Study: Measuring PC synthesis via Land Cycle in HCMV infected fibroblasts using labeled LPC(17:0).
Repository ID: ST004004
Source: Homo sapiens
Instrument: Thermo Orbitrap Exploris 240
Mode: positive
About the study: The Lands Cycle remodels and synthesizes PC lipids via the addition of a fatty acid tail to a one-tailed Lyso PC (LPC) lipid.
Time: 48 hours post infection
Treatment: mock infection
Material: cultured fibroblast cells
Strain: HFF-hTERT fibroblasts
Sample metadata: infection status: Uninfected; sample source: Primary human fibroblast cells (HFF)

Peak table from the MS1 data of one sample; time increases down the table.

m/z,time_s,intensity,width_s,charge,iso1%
769.7087,566,6.0e4,5,-,-
1037.8362,566,5.7e4,4,1,72
713.5477,566,5.3e4,3,-,-
709.5288,566,5.3e4,4,-,-
923.7291,567,1.3e5,21,-,-
814.6679,567,1.0e5,6,1,55
846.2927,568,4.7e5,3,1,75
634.6498,568,3.6e5,5,1,48
685.6159,568,1.2e5,18,-,-
735.7702,568,1.2e5,4,-,-
462.1466,568,5.1e4,30,-,-
652.6603,569,6.7e5,4,1,47
674.6434,569,1.6e5,4,1,53
753.7807,569,1.5e5,5,1,45
736.6608,570,5.8e4,4,1,60
668.6186,570,9.2e4,6,-,-
752.7132,570,5.6e4,6,-,-
906.7307,570,5.1e4,13,1,57
660.6652,572,1.0e5,4,1,42
696.6142,572,8.8e4,6,-,-
678.6764,572,1.4e5,4,1,46
780.7086,572,6.2e4,8,1,56
1362.9436,572,6.1e4,6,1,89
924.7407,573,1.1e5,23,1,60
840.6837,573,7.2e4,6,1,65
664.6604,574,2.1e5,5,1,44
646.6499,574,2.0e5,4,1,37
686.6424,574,1.2e5,5,1,47
765.7812,574,6.9e4,5,1,62
699.5912,574,5.3e4,6,1,39
694.6351,575,7.4e4,6,1,65
700.6359,577,2.2e5,6,1,16
769.7112,577,1.3e5,6,-,-
703.5851,578,4.2e5,6,1,45
537.4876,579,5.9e4,5,-,-
768.7078,579,2.4e5,6,-,-
886.7259,581,7.3e4,12,-,-
858.6948,581,5.9e4,6,1,72
383.3309,584,8.5e4,8,1,34
912.7393,584,5.4e4,12,-,-
832.7153,584,5.4e4,16,-,-
858.7305,587,8.3e4,16,-,-
678.6763,587,3.5e5,4,1,46
660.6655,587,2.4e5,4,1,53
700.6581,587,1.9e5,4,1,42
779.7967,587,1.2e5,4,1,63
967.8197,587,8.5e4,8,1,60
874.7254,589,1.2e5,10,1,51
920.3113,589,2.5e5,4,1,90
636.6655,589,5.1e4,4,1,39
740.6764,593,4.5e5,4,1,49
900.7415,593,4.4e5,11,1,52
1390.9748,593,2.6e5,6,1,92
684.6138,593,2.3e5,21,-,-
509.4564,593,1.8e5,5,1,28
754.7282,593,1.4e5,3,1,37
288.9220,593,1.4e5,185,-,-
725.6404,593,1.4e5,4,-,-
537.4876,593,1.1e5,4,1,36
1417.9120,593,7.1e4,7,1,69
884.7465,593,5.8e4,11,-,-
780.7087,593,5.3e4,4,-,-
771.5725,593,5.1e4,4,1,69
1395.9296,594,1.4e5,8,1,100
635.5977,594,1.2e5,4,1,38
675.5898,594,1.2e5,4,1,45
670.6327,594,1.1e5,4,1,54
719.5592,594,7.2e4,5,1,60
687.6763,594,5.4e4,5,-,-
926.7572,594,1.7e5,13,1,63
696.6501,595,7.5e4,6,1,39
552.6082,596,6.2e4,4,1,56
451.4874,597,4.0e5,4,1,37
473.4693,597,3.7e5,4,1,27
468.5139,597,1.6e5,4,1,27
661.6168,597,5.5e4,50,-,-
665.5691,598,5.5e4,42,-,-
724.6456,601,6.2e4,8,-,-
1421.9418,601,6.7e4,8,1,94
1416.9896,602,1.4e5,8,1,95
722.6663,602,1.3e5,4,1,53
806.7598,602,7.2e4,4,1,57
727.6225,602,5.3e4,5,-,-
383.3309,604,1.4e5,5,1,34
679.6029,606,1.9e5,4,1,43
780.7239,606,6.5e4,4,1,52
687.6766,607,8.2e4,5,1,48
994.3302,609,2.0e5,4,1,96
766.7078,609,1.1e5,6,1,62
1443.0071,609,9.5e4,8,1,77
969.8355,609,9.1e4,9,1,76
687.5689,610,6.5e4,6,1,48
1392.9896,610,5.4e4,10,1,69
731.6163,610,1.8e5,6,1,61
810.7548,611,6.0e5,6,1,57
796.7390,611,1.2e5,6,-,-
632.5382,611,7.1e4,3,-,-
630.6185,615,5.2e4,4,-,-
1419.0060,615,4.4e5,8,1,103
1423.9612,615,2.6e5,8,1,81
1445.9435,615,9.9e4,9,1,112
1401.9789,615,8.9e4,8,1,101
1467.9255,615,6.6e4,6,1,117
698.6661,620,8.2e4,4,1,32
703.6213,620,6.3e4,5,1,51
731.6162,621,4.3e5,4,1,47
768.7079,621,1.6e5,5,1,65
782.7594,621,6.7e4,4,1,63
796.7390,621,2.8e5,5,1,42
1449.9760,621,1.1e5,10,1,94
537.4877,621,6.5e4,4,-,-
1472.9625,621,6.3e4,6,1,82
1469.0215,621,5.2e4,13,1,77
724.6815,622,8.1e4,8,1,53
1445.0216,623,2.0e5,8,1,90
1471.9572,625,5.8e4,9,-,-
1434.0257,625,5.5e4,6,-,-
890.8404,627,5.7e4,4,1,83
1433.0231,627,6.4e4,9,-,-
479.5187,628,1.0e5,5,1,39
1069.3500,628,1.0e5,4,1,104
1068.3486,628,8.5e4,4,-,-
501.5006,628,6.7e4,4,-,-
750.6969,628,6.4e4,4,1,41
1202.3341,630,5.5e5,4,1,109
1471.0376,631,1.1e5,8,1,120
738.6604,631,7.1e4,6,1,40
822.7542,631,6.4e4,5,1,59
1476.9965,631,5.9e4,10,-,-
1422.0269,631,5.3e4,9,-,-
896.7476,632,1.5e5,4,1,64
812.6551,633,2.0e5,4,1,59
655.5660,633,7.6e4,5,-,-
1447.0369,637,3.0e5,8,-,-
1449.0437,637,1.2e5,9,1,44
764.6763,637,8.1e4,8,1,75
1473.9760,637,7.9e4,8,1,94
1495.9580,637,5.4e4,7,1,72
681.5820,637,5.2e4,6,1,57
1451.9920,637,1.6e5,8,1,105
1430.0124,637,5.4e4,12,1,97
1448.0402,639,2.6e5,9,-,-
848.7703,639,9.8e4,8,-,-
744.6634,639,1.1e5,4,1,48
660.5696,640,1.5e5,4,1,38
665.5248,640,7.5e4,4,1,44
790.6920,641,6.8e4,11,-,-
1478.0061,642,5.4e4,9,-,-
1473.0527,643,1.0e5,8,1,92
874.7857,643,7.6e4,11,1,80
752.6765,643,5.4e4,6,-,-
1479.0116,644,7.0e4,8,1,47
1142.3668,645,5.3e4,4,1,105
1277.3540,647,5.9e5,4,1,109
1276.3533,647,4.6e5,4,-,-
754.6921,648,7.4e5,6,1,53
838.7860,648,5.4e5,5,1,58
759.6474,648,1.9e5,5,1,54
796.7388,648,7.5e4,7,1,73
824.7701,650,2.0e5,7,1,60
740.6765,651,1.7e5,8,1,46
918.8713,652,5.1e4,4,1,91
850.7859,657,2.7e5,6,1,58
766.6921,657,2.4e5,6,1,63
892.7388,657,1.9e5,4,1,70
1475.0674,657,8.2e4,9,1,83
1481.0280,657,5.2e4,7,-,-
976.8323,657,1.2e5,5,1,86
771.6475,657,7.6e4,5,-,-
836.7708,657,5.6e4,4,1,59
816.7069,658,5.4e4,15,-,-
1480.0248,659,6.5e4,7,-,-
507.5498,659,5.8e4,4,-,-
797.6632,662,1.2e5,8,1,63
862.7858,662,6.4e4,8,1,54
792.7077,662,3.5e5,9,1,62
876.8014,662,3.0e5,9,1,65
1350.3724,663,2.9e5,4,1,122
818.7234,669,3.7e5,11,-,-
780.7075,669,1.3e5,8,1,46
823.6790,669,1.3e5,10,-,-
820.7303,669,6.8e4,10,-,-
889.8058,669,6.0e4,9,-,-
864.8014,669,1.1e5,8,-,-
819.7268,671,2.2e5,11,-,-
824.6821,671,6.9e4,13,-,-
902.8171,671,3.1e5,11,1,74
865.8048,671,6.2e4,8,-,-
760.5855,672,5.5e5,3,1,57
786.6010,672,3.5e5,3,1,46
732.5538,672,1.9e5,3,1,43
788.6163,672,1.8e5,3,1,53
734.5695,672,1.5e5,4,-,-
758.5695,672,1.3e5,3,-,-
813.6849,672,1.3e5,3,-,-
888.8018,672,7.7e4,12,-,-
718.5326,672,6.1e4,5,-,-
815.6994,672,5.5e4,3,-,-
964.8331,673,1.6e5,3,1,61
904.8246,673,6.7e4,13,-,-
936.8021,674,9.3e4,5,1,73
976.8325,674,5.3e4,11,-,-
915.6831,674,5.2e4,8,1,76
899.7097,674,4.2e5,6,1,57
921.7650,675,5.9e4,7,-,-
787.6779,676,8.5e4,6,1,45
782.7234,676,3.9e5,8,-,-
866.8170,676,2.9e5,6,1,61
844.7389,676,2.8e5,15,-,-
922.7649,676,2.6e5,4,1,61
806.7234,676,2.4e5,8,1,50
890.8169,676,2.4e5,6,1,50
901.6467,676,8.0e4,4,1,48
885.6729,677,5.0e5,4,1,68
950.7948,677,4.4e5,4,1,77
852.8012,677,3.6e5,5,1,68
863.6912,677,2.7e5,4,1,77
907.7285,677,1.7e5,4,1,82
929.8362,677,1.2e5,14,-,-
773.6631,677,1.2e5,5,1,59
839.7893,677,7.1e4,8,-,-
936.7791,677,7.0e4,3,-,-
548.3581,677,6.9e4,4,-,-
811.6789,677,6.8e4,5,1,55
937.7831,677,6.7e4,4,-,-
784.7297,677,6.7e4,7,-,-
768.7078,678,3.9e5,4,1,54
1425.3916,679,3.8e5,4,1,95
1424.3906,679,2.5e5,5,-,-
928.8326,679,1.9e5,18,-,-
845.7421,679,1.5e5,14,-,-
849.6947,679,6.7e4,11,1,72
617.5272,681,1.1e5,5,1,57
720.6663,681,5.2e4,6,1,69
369.3516,681,1.2e5,6,1,29
799.6787,684,3.1e5,6,1,61
864.8016,684,1.7e5,5,1,74
832.7391,684,1.2e5,11,1,58
836.7704,684,9.6e4,5,1,57
851.7894,684,5.3e4,3,-,-
868.7390,685,1.3e5,4,1,40
306.2768,685,6.8e4,45,-,-
551.3556,685,5.3e4,22,-,-
875.7098,687,2.4e5,8,1,70
954.8480,688,5.9e5,7,1,70
912.8010,688,8.4e4,6,-,-
837.6943,688,5.2e4,10,-,-
876.8010,688,1.1e5,7,-,-
941.8353,688,9.3e4,5,-,-
907.8425,688,8.1e4,9,-,-
825.6943,689,6.1e5,8,1,53
822.7455,689,3.5e5,8,-,-
863.7891,689,1.2e5,7,-,-
923.7809,691,2.9e5,4,1,61
952.8327,691,2.1e5,8,1,57
866.8168,691,2.0e5,11,1,83
823.7494,691,9.6e4,8,-,-
877.8046,691,8.4e4,7,-,-
964.8337,691,7.2e4,9,1,51
751.5618,691,5.7e4,6,-,-
890.8170,691,3.9e5,7,1,62
917.6995,691,2.4e5,6,1,52
783.7266,691,2.1e5,4,-,-
862.7860,691,1.8e5,7,-,-
858.7547,691,6.9e4,18,1,69
969.7129,691,5.2e4,6,-,-
938.8168,692,5.3e5,4,1,57
841.6684,692,9.6e4,8,-,-
758.6811,693,8.4e4,6,-,-
730.6502,693,5.8e4,4,-,-
638.5876,693,5.7e4,4,1,47
772.6968,694,5.5e5,5,1,66
688.6028,694,5.1e5,5,1,47
693.5581,694,3.3e5,5,1,61
709.5323,694,6.6e4,5,-,-
759.6846,695,7.0e4,4,-,-
924.8372,695,6.4e4,9,-,-
851.7100,696,4.8e5,10,1,58
1499.4102,696,2.9e5,4,1,119
916.8320,696,2.5e5,8,1,78
1498.4098,696,1.7e5,4,-,-
1004.8641,696,1.1e5,6,1,74
867.6840,696,5.6e4,11,-,-
892.8327,696,3.7e5,5,1,57
888.8017,696,1.5e5,10,1,72
813.6939,696,1.4e5,6,1,53
808.7390,697,4.2e5,7,1,58
504.3125,697,5.2e4,5,-,-
925.7258,697,5.2e4,9,-,-
631.5422,697,5.1e4,4,-,-
920.7699,698,1.5e5,8,1,70
212.2009,698,6.7e4,152,-,-
638.5872,698,8.3e4,4,1,66
970.7855,698,5.7e4,4,1,93
643.5425,699,3.0e5,5,1,59
722.6814,699,2.6e5,5,1,51
664.6026,700,3.2e5,6,1,60
734.6809,700,6.8e4,6,1,63
748.6968,701,3.7e5,6,1,50
669.5582,701,3.3e5,6,1,54
706.6493,701,5.5e4,4,-,-
918.8480,702,4.3e5,8,1,72
839.7099,702,1.6e5,9,-,-
815.7060,702,5.3e4,11,-,-
834.7546,703,5.5e5,8,1,62
908.7700,703,6.0e4,4,-,-
958.8708,703,6.5e5,8,-,-
943.8514,703,3.4e5,9,-,-
838.7864,703,1.2e5,6,-,-
840.7133,703,1.1e5,7,-,-
929.8356,703,8.8e4,8,-,-
992.8644,703,5.7e4,7,-,-
893.6993,704,1.4e5,8,1,71
852.8006,704,8.8e4,5,-,-
801.6944,705,3.0e5,5,1,61
817.6681,705,6.0e4,5,-,-
942.8480,705,6.1e5,9,-,-
698.6812,705,3.2e5,5,1,57
914.8170,705,3.0e5,9,1,62
866.8168,705,2.2e5,5,1,55
928.8324,705,1.5e5,9,-,-
839.7889,705,6.9e4,9,-,-
684.6656,705,6.8e4,4,-,-
946.7854,705,5.9e4,9,1,93
1216.0944,707,1.0e5,4,1,92
1316.1283,707,9.9e4,4,1,105
756.6657,707,4.6e5,4,1,67
735.5476,707,3.7e5,4,1,47
728.6342,707,7.4e4,3,-,-
787.5608,707,6.9e4,4,-,-
784.6968,708,7.6e5,5,1,57
741.6296,708,2.8e5,5,1,48
770.6806,708,2.6e5,4,1,38
884.7693,708,8.3e4,6,-,-
614.5866,708,8.1e4,4,-,-
697.5915,708,7.4e4,4,-,-
900.8349,708,6.0e4,9,-,-
573.4398,708,5.7e4,32,-,-
1416.1593,708,5.2e4,3,-,-
865.7256,708,9.8e4,11,1,72
258.2701,708,6.6e4,9,-,-
470.3686,708,6.3e4,54,-,-
429.1455,708,5.6e4,16,-,-
371.1013,708,5.4e4,18,-,-
971.7291,709,7.5e4,7,-,-
843.6840,710,1.2e5,6,1,57
642.3424,710,5.2e4,22,-,-
864.8014,710,6.0e5,4,1,42
940.8324,710,5.6e5,7,1,57
860.7700,710,3.9e5,9,1,61
919.7144,710,2.4e5,7,1,60
878.8162,710,1.7e5,6,-,-
926.7993,710,1.6e5,8,-,-
895.6993,710,8.2e4,7,-,-
538.1631,710,6.4e4,23,-,-
948.8358,710,5.5e4,6,-,-
1573.4291,711,3.0e5,5,1,115
1572.4285,711,1.9e5,5,-,-
1035.8337,711,7.5e4,4,-,-
938.8162,711,7.3e4,7,1,77
665.4596,711,5.4e4,11,-,-
1048.8330,711,5.3e4,13,-,-
713.5471,712,7.6e4,4,1,71
1263.1714,712,4.8e5,3,1,92
682.6497,712,3.7e5,4,1,42
894.8461,712,3.5e5,12,-,-
925.7967,712,3.1e5,8,-,-
970.8725,712,2.9e5,11,-,-
661.5319,712,2.3e5,5,1,42
1027.9734,712,1.9e5,4,1,59
750.5584,712,1.3e5,6,-,-
879.8198,712,1.2e5,6,-,-
1450.2794,712,1.1e5,3,1,93
1347.2659,712,1.1e5,3,1,94
964.7386,712,9.0e4,11,-,-
697.6682,712,8.5e4,3,-,-
994.8782,712,7.7e4,7,1,61
1891.6949,712,7.1e4,3,-,-
549.4874,712,5.5e4,11,-,-
756.6974,712,5.2e4,5,-,-
710.6810,713,6.0e5,5,1,50
760.6966,713,5.0e5,4,1,53
732.6655,713,2.9e5,4,1,64
926.8526,713,2.4e5,7,1,80
1318.1420,713,2.0e5,4,1,108
905.8353,713,1.9e5,8,-,-
667.6138,713,1.3e5,4,1,59
1313.1874,713,1.2e5,3,1,115
910.7855,713,1.0e5,7,1,83
696.6652,713,9.9e4,4,-,-
470.3684,713,9.6e4,4,-,-
685.6167,713,9.0e4,11,-,-
662.6082,713,8.3e4,25,1,67
704.5160,713,7.0e4,20,-,-
1476.2943,713,6.6e4,5,1,105
512.2641,713,6.0e4,26,-,-
472.2174,713,5.8e4,28,-,-
461.3092,713,5.7e4,27,-,-
401.1837,713,5.5e4,16,-,-
529.4138,713,5.3e4,43,-,-
